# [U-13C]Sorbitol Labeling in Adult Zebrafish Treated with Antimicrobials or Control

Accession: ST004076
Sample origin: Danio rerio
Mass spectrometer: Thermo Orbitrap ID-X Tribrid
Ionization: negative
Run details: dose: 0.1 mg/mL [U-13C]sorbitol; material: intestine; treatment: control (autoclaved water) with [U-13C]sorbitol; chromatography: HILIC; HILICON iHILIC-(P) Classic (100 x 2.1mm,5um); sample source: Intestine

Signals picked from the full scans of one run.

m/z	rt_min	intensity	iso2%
275.113	1.94	5.8e3	-
121.041	1.94	4.8e3	-
119.037	1.95	4.2e4	-
270.101	1.95	3.5e4	-
444.198	1.95	1.0e4	-
605.405	1.95	9.6e3	-
390.294	1.95	7.2e3	-
441.224	1.95	7.1e3	-
346.169	1.95	5.8e3	-
199.134	1.95	5.0e3	-
143.991	1.95	4.8e3	-
113.061	1.95	4.5e3	-
217.003	1.95	6.0e4	-
130.087	1.95	2.1e4	-
818.590	1.95	1.3e4	-
378.159	1.95	1.2e4	-
94.990	1.95	1.1e4	-
817.579	1.95	8.6e3	-
384.185	1.95	6.8e3	-
93.034	1.95	5.1e3	-
231.135	1.95	5.1e3	-
175.061	1.96	1.6e4	-
156.998	1.96	1.6e4	-
310.111	1.96	9.3e3	-
230.012	1.96	7.9e3	-
341.084	1.96	7.0e3	-
188.101	1.96	6.6e3	-
219.175	1.96	6.5e3	-
147.946	1.96	6.2e3	-
384.149	1.96	6.1e3	-
357.214	1.96	5.8e3	-
300.127	1.96	5.4e3	-
99.007	1.96	4.8e3	-
87.045	1.96	4.6e3	-
228.033	1.97	4.3e4	-
94.981	1.97	3.5e4	-
531.250	1.97	1.6e4	-
531.520	1.97	1.0e4	-
348.148	1.97	8.6e3	-
87.003	1.97	8.2e3	-
530.909	1.97	7.9e3	-
191.108	1.97	5.8e3	-
183.102	1.97	5.7e3	-
125.024	1.97	4.3e3	-
234.080	1.98	3.5e4	-
180.033	1.98	2.2e4	-
142.020	1.98	1.6e4	-
361.152	1.98	9.6e3	-
113.061	1.98	8.1e3	-
531.399	1.98	8.0e3	-
99.009	1.98	7.8e3	-
346.132	1.98	7.2e3	-
135.971	1.98	5.2e3	-
96.970	1.98	7.3e4	-
78.959	1.98	4.0e4	-
410.239	1.98	1.3e4	-
329.152	1.98	1.0e4	-
169.098	1.98	1.0e4	-
362.128	1.98	9.9e3	-
169.017	1.98	8.3e3	-
387.111	1.98	7.4e3	-
98.025	1.98	5.9e3	-
269.248	1.98	5.7e3	-
324.022	1.98	4.5e3	-
404.102	1.99	1.6e4	-
128.035	1.99	1.6e4	-
427.197	1.99	1.1e4	-
246.080	1.99	1.0e4	-
530.857	1.99	8.6e3	-
105.019	1.99	7.5e3	-
99.926	1.99	7.5e3	-
95.951	1.99	6.9e3	-
120.035	1.99	6.8e3	-
438.194	1.99	6.2e3	-
614.305	2.00	1.6e4	-
174.956	2.00	1.3e4	-
438.271	2.00	9.7e3	-
170.997	2.00	8.5e3	-
440.211	2.00	6.6e3	-
352.213	2.00	6.3e3	-
158.054	2.00	6.3e3	-
531.330	2.00	1.5e5	9
325.129	2.00	1.7e4	-
364.180	2.00	1.7e4	-
131.071	2.00	1.3e4	-
201.025	2.00	1.2e4	-
252.054	2.00	9.2e3	-
306.138	2.00	7.3e3	-
296.096	2.00	7.3e3	-
532.321	2.01	1.3e5	-
547.294	2.01	9.6e4	-
89.024	2.01	6.2e4	-
409.236	2.01	4.7e4	-
362.164	2.01	3.0e4	-
290.107	2.01	2.6e4	-
816.576	2.01	1.9e4	-
298.112	2.01	1.8e4	-
145.087	2.01	1.3e4	-
418.325	2.01	1.1e4	-
208.061	2.01	1.1e4	-
233.155	2.01	1.0e4	-
308.118	2.01	9.5e3	-
218.006	2.01	6.7e3	-
128.010	2.01	6.6e3	-
128.572	2.01	4.6e3	-
119.037	2.02	4.2e4	-
156.001	2.02	2.6e4	-
264.091	2.02	2.3e4	-
100.933	2.02	2.0e4	-
88.004	2.02	1.7e4	-
229.155	2.02	1.3e4	-
241.217	2.02	9.9e3	-
435.252	2.02	8.0e3	-
163.040	2.02	2.9e4	-
151.043	2.02	2.8e4	-
121.031	2.02	1.7e4	-
302.052	2.02	1.5e4	-
531.690	2.02	1.3e4	-
316.122	2.02	1.3e4	-
531.076	2.02	1.3e4	-
156.005	2.02	1.2e4	-
316.187	2.02	1.1e4	-
467.298	2.02	9.8e3	-
80.917	2.02	8.3e3	-
517.284	2.03	6.8e4	-
506.325	2.03	1.7e4	-
404.174	2.03	1.3e4	-
330.203	2.03	1.2e4	-
111.020	2.03	7.9e3	-
76.970	2.03	7.5e3	-
314.209	2.03	7.5e3	-
157.006	2.03	7.4e3	-
133.326	2.03	6.9e3	-
613.303	2.04	4.6e4	-
147.030	2.04	1.5e4	-
240.969	2.04	1.5e4	-
530.914	2.04	1.3e4	-
274.112	2.04	1.3e4	-
497.272	2.04	1.2e4	-
502.293	2.04	9.1e3	-
130.059	2.04	8.9e3	-
350.164	2.04	8.6e3	-
277.217	2.04	8.0e3	-
314.106	2.04	7.8e3	-
257.068	2.04	7.7e3	-
400.144	2.04	6.7e3	-
310.112	2.04	5.7e3	-
132.951	2.04	2.4e4	-
464.314	2.04	2.0e4	-
336.148	2.04	1.5e4	-
546.281	2.04	1.5e4	-
136.991	2.04	1.4e4	-
334.133	2.04	9.9e3	-
528.275	2.04	9.5e3	-
167.071	2.04	8.3e3	-
341.270	2.04	5.8e3	-
221.154	2.04	5.0e3	-
524.300	2.05	8.1e4	-
243.052	2.05	2.7e4	-
515.268	2.05	2.3e4	-
559.293	2.05	1.9e4	-
370.169	2.05	1.6e4	-
599.320	2.05	1.5e4	-
536.301	2.05	1.2e4	-
300.193	2.05	1.1e4	-
433.236	2.05	1.0e4	-
818.592	2.05	9.7e3	-
158.939	2.05	7.2e3	-
442.227	2.05	7.1e3	-
320.154	2.05	6.1e3	-
293.015	2.05	6.0e3	-
790.538	2.06	3.1e4	-
500.285	2.06	3.0e4	-
118.992	2.06	1.8e4	-
531.521	2.06	1.3e4	-
349.002	2.06	1.2e4	-
865.579	2.06	1.0e4	-
517.300	2.06	8.0e3	-
116.035	2.06	7.7e3	-
239.013	2.06	6.2e3	-
146.046	2.06	5.6e3	-
397.187	2.06	6.9e4	-
143.035	2.06	4.2e4	-
531.363	2.06	1.8e4	-
254.049	2.06	1.4e4	-
241.144	2.06	1.4e4	-
499.273	2.06	1.1e4	-
117.019	2.06	1.1e4	-
243.171	2.06	8.9e3	-
96.960	2.06	8.8e3	-
94.990	2.06	7.7e3	-
102.056	2.06	6.3e3	-
262.075	2.07	4.7e4	-
545.279	2.07	4.3e4	-
360.148	2.07	3.3e4	-
525.303	2.07	2.8e4	-
496.268	2.07	1.9e4	-
512.268	2.07	1.9e4	-
185.082	2.07	1.5e4	-
250.112	2.07	1.2e4	-
